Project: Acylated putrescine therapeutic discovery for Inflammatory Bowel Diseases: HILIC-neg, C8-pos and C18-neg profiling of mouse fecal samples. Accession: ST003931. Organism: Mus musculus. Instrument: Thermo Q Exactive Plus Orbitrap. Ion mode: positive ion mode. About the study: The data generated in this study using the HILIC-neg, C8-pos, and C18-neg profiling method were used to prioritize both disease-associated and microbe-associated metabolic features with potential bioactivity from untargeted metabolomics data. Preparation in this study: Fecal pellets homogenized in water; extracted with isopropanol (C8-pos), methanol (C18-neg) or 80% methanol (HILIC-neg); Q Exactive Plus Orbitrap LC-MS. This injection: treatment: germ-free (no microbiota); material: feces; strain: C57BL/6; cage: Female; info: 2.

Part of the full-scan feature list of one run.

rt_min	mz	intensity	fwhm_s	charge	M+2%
6.35	632.394	3.6e5	5	1	-
6.36	383.367	6.4e5	5	1	-
6.36	610.447	4.6e5	7	3	-
6.36	580.400	4.4e5	3	1	-
6.36	595.772	3.9e5	7	3	-
6.37	334.308	8.9e5	5	-	-
6.37	649.464	3.8e5	8	-	-
6.38	581.431	3.5e5	6	3	-
6.38	747.534	3.2e5	5	-	-
6.39	649.129	3.2e5	8	1	-
6.40	415.357	5.3e5	4	1	-
6.40	634.788	4.5e5	7	3	-
6.40	488.446	1.7e6	4	1	7
6.40	703.507	5.3e5	7	-	-
6.40	620.112	4.7e5	8	-	-
6.40	449.154	4.0e5	9	-	-
6.40	566.421	3.6e5	6	3	-
6.41	718.183	3.4e5	6	-	-
6.41	581.096	3.4e5	8	-	-
6.42	470.384	1.4e6	4	1	-
6.42	634.453	4.9e5	7	-	-
6.42	703.842	3.1e5	4	-	-
6.43	613.386	5.5e5	4	1	-
6.43	605.103	4.7e5	8	-	-
6.43	619.778	4.6e5	7	-	-
6.43	585.431	4.6e5	4	1	-
6.43	637.468	4.3e5	4	2	-
6.43	593.461	1.1e6	5	-	-
6.43	425.341	6.7e5	4	1	-
6.43	590.762	5.0e5	7	3	-
6.43	810.494	5.0e5	4	1	17
6.43	349.241	4.4e5	4	-	-
6.43	818.601	3.2e5	8	2	-
6.44	703.171	4.2e5	5	-	-
6.44	417.229	4.2e5	3	1	-
6.44	605.772	3.0e5	6	-	-
6.44	452.357	8.0e5	4	1	-
6.44	575.752	5.2e5	8	-	-
6.44	467.328	4.2e5	3	1	-
6.44	615.957	3.7e5	3	2	-
6.44	355.258	3.2e5	4	-	-
6.45	599.418	6.6e5	4	-	-
6.45	664.436	4.3e5	3	-	-
6.45	879.720	3.1e5	3	1	-
6.46	615.455	6.0e5	6	-	-
6.46	605.437	5.2e5	7	-	-
6.46	593.440	4.0e5	4	2	-
6.46	561.411	3.9e5	6	-	-
6.46	796.589	3.2e5	6	-	-
6.47	494.360	1.5e6	4	1	-
6.47	934.746	1.3e6	3	1	21
6.47	590.427	6.3e5	6	-	-
6.47	774.574	4.4e5	6	1	-
6.47	474.430	4.3e5	2	1	-
6.47	718.631	3.2e5	5	-	-
6.47	537.070	3.0e5	6	3	-
6.48	788.688	1.8e6	3	1	19
6.48	673.820	7.4e5	6	3	-
6.48	644.804	7.4e5	7	-	-
6.48	571.428	6.7e5	3	2	-
6.48	659.145	5.9e5	6	3	-
6.48	688.496	4.8e5	8	3	-
6.48	766.706	4.7e5	3	1	-
6.48	507.719	4.6e5	6	-	-
6.48	576.087	4.0e5	7	-	-
6.48	698.162	3.5e5	5	3	-
6.48	393.333	3.4e5	4	-	-
6.48	797.089	3.2e5	7	-	-
6.48	447.402	3.1e5	6	-	-
6.48	573.406	1.6e6	7	1	-
6.48	355.367	4.0e5	3	1	-
6.48	630.462	3.4e5	3	-	-
6.48	590.675	3.3e5	1	-	-
6.48	549.415	4.5e5	4	2	-
6.48	689.166	3.1e5	6	-	-
6.49	724.604	4.5e5	4	1	-
6.49	775.077	4.3e5	6	2	-
6.49	561.077	4.0e5	7	-	-
6.49	411.430	4.2e5	4	-	-
6.49	254.247	3.4e5	4	-	-
6.49	436.415	3.1e5	5	-	-
6.50	496.376	7.5e5	4	1	-
6.50	422.294	5.2e5	4	-	-
6.50	505.389	3.7e5	3	2	-
6.50	732.660	3.1e5	5	1	-
6.50	723.600	1.2e6	4	-	-
6.50	752.562	1.2e6	8	2	-
6.50	630.129	7.9e5	6	-	-
6.50	621.629	7.3e5	6	1	-
6.50	759.672	5.4e5	4	-	-
6.50	527.402	5.1e5	5	2	-
6.50	645.138	5.1e5	7	-	-
6.50	282.279	4.3e5	4	-	-
6.50	546.400	4.3e5	5	3	-
6.50	268.263	3.7e5	4	-	-
6.50	437.446	3.0e5	5	-	-
6.51	303.304	7.2e5	3	1	-
6.51	508.054	4.4e5	6	3	-
6.51	446.399	1.2e6	6	-	-
6.51	397.379	6.1e5	3	-	-
